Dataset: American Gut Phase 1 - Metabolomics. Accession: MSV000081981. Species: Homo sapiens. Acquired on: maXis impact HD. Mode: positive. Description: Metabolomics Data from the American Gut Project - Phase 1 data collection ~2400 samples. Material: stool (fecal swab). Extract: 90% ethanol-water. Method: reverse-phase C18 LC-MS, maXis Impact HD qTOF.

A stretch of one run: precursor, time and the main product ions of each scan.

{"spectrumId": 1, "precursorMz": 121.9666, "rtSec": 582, "mz": [83.059,92.051,121.967], "ab": [0.37,0.51,1.00]}

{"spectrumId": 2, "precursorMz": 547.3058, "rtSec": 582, "mz": [113.070,189.024,212.056,226.961,335.223,399.025,478.358,479.323,480.322,481.330,502.126,545.367,545.565,547.306], "ab": [0.08,0.05,0.07,0.06,0.06,0.04,0.06,1.00,0.20,0.04,0.04,0.24,0.04,0.12]}

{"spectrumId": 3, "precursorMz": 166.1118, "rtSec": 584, "mz": [84.046,107.057,124.087,125.078,148.087,149.082], "ab": [0.05,0.04,1.00,0.08,0.05,0.04]}

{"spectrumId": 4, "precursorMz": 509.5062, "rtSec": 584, "mz": [111.092,185.884,226.210,252.964,253.262,254.246,271.284,281.300,282.282,283.287,284.285,299.313,300.299,310.304,492.531,506.412,507.325,509.507], "ab": [0.08,0.09,0.10,0.08,0.10,0.76,0.07,0.12,0.60,0.14,0.15,0.15,0.07,0.10,0.08,0.08,0.08,1.00]}

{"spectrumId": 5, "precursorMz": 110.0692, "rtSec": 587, "mz": [109.057,109.076,110.071], "ab": [0.06,0.45,1.00]}

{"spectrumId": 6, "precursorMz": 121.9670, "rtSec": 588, "mz": [121.963,122.075,122.091], "ab": [1.00,0.34,0.33]}

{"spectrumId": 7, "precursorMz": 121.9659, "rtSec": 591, "mz": [80.052,82.066,121.966], "ab": [0.29,0.18,1.00]}

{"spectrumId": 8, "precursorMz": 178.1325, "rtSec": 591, "mz": [91.056,109.078,119.048,121.090,136.077,136.111,137.090,149.084,150.096,151.110,163.075], "ab": [0.21,0.11,1.00,0.14,0.19,0.22,0.20,0.21,0.21,0.26,0.16]}

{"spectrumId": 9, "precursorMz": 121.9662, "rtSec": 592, "mz": [82.057,107.057,121.965], "ab": [0.09,0.08,1.00]}

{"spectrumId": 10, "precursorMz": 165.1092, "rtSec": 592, "mz": [124.087,125.074,148.088,149.075,165.112], "ab": [1.00,0.14,0.20,0.10,0.91]}

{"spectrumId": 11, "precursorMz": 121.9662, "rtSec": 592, "mz": [82.065,121.966], "ab": [0.20,1.00]}

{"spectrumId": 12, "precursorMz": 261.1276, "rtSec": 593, "mz": [90.981,147.064,161.046,175.059,176.072,188.069,200.091,214.075,219.131,231.064,232.086,261.129], "ab": [0.07,0.08,0.06,0.07,0.04,0.12,0.07,0.04,0.08,0.07,0.04,1.00]}
